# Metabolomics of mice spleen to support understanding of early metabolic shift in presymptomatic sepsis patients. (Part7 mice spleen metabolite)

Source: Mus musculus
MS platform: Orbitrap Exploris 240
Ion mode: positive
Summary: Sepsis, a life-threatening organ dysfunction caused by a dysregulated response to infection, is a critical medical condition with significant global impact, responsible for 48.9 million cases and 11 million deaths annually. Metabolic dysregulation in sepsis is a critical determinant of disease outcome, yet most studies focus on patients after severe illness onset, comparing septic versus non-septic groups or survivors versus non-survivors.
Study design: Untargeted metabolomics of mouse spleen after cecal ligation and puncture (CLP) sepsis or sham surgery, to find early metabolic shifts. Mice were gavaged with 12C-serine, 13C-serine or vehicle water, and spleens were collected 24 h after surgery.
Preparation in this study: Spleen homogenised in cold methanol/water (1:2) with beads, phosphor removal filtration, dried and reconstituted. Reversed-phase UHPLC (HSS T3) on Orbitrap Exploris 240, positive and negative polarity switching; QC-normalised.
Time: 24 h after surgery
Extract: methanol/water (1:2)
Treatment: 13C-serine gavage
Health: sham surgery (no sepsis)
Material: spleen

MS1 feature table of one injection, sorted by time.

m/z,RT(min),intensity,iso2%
150.055,4.11,5.1e5,-
168.066,4.11,4.9e5,-
69.045,4.11,4.1e5,-
86.096,4.12,2.0e6,-
117.959,4.12,1.4e6,-
80.049,4.12,6.4e5,-
219.098,4.14,5.3e5,-
161.092,4.17,4.3e5,-
162.956,4.17,2.5e5,-
232.027,4.18,1.8e6,11
317.116,4.18,1.2e6,19
448.210,4.18,1.1e6,6
763.311,4.18,5.7e5,21
894.406,4.18,4.5e5,14
502.130,4.18,3.8e5,-
633.224,4.18,3.1e5,18
87.100,4.19,1.8e6,-
345.225,4.19,9.3e5,-
447.202,4.19,8.9e5,-
363.121,4.19,6.9e5,-
578.297,4.19,6.4e5,7
475.169,4.19,3.5e5,-
474.666,4.19,2.8e5,-
154.084,4.19,2.7e5,-
87.100,4.21,1.3e6,-
221.095,4.21,7.1e5,-
237.090,4.22,6.6e5,-
347.204,4.22,3.2e5,-
222.112,4.23,2.0e6,-
143.082,4.23,1.4e6,-
423.233,4.23,8.9e5,-
254.111,4.24,3.7e5,-
363.228,4.24,2.8e5,-
302.164,4.24,2.6e5,-
219.134,4.26,2.4e6,-
484.324,4.26,6.3e5,-
90.055,4.26,5.0e5,-
73.969,4.26,2.8e5,-
268.140,4.27,6.9e5,-
69.045,4.27,3.6e5,-
375.249,4.27,2.7e5,-
273.084,4.28,2.6e6,-
295.066,4.28,1.7e6,-
411.899,4.28,1.5e6,-
138.043,4.28,8.8e5,-
617.344,4.28,7.9e5,-
175.002,4.28,5.0e5,-
132.066,4.28,3.9e5,-
236.971,4.28,2.7e5,-
80.049,4.29,2.5e6,-
357.893,4.29,1.5e6,-
295.187,4.29,1.1e6,-
459.329,4.29,3.7e5,-
230.168,4.29,3.0e5,-
208.640,4.29,2.7e5,-
353.221,4.30,6.7e5,-
215.103,4.30,4.8e5,-
335.006,4.30,3.2e5,-
400.579,4.31,2.0e6,-
219.098,4.31,1.3e6,-
441.626,4.31,6.5e5,-
409.677,4.31,5.0e5,-
395.907,4.32,9.8e5,-
495.526,4.32,2.7e5,-
631.410,4.34,9.2e5,-
641.414,4.34,8.2e5,-
550.690,4.34,7.7e5,-
474.060,4.34,7.0e5,-
473.810,4.34,5.8e5,-
481.563,4.34,4.3e5,-
481.312,4.34,4.1e5,-
463.233,4.34,2.7e5,-
310.151,4.35,8.8e5,-
167.091,4.35,4.9e5,-
189.073,4.35,4.7e5,-
498.322,4.35,3.2e5,-
417.209,4.36,6.8e5,-
345.250,4.36,6.6e5,-
319.140,4.36,5.7e5,-
397.256,4.37,1.4e6,-
199.131,4.37,8.1e5,-
190.618,4.37,7.7e5,-
287.190,4.37,6.5e5,-
629.798,4.37,6.5e5,-
629.998,4.37,5.5e5,-
629.598,4.37,5.3e5,-
152.107,4.37,5.2e5,-
524.999,4.37,4.2e5,-
146.118,4.37,4.2e5,-
630.903,4.37,4.1e5,-
251.166,4.37,3.6e5,-
630.652,4.37,3.2e5,-
587.131,4.37,2.8e5,-
619.146,4.38,1.1e6,-
495.518,4.38,8.6e5,-
786.996,4.38,6.3e5,-
288.167,4.38,5.2e5,-
786.745,4.38,4.6e5,-
89.964,4.38,4.6e5,-
524.832,4.38,2.8e5,-
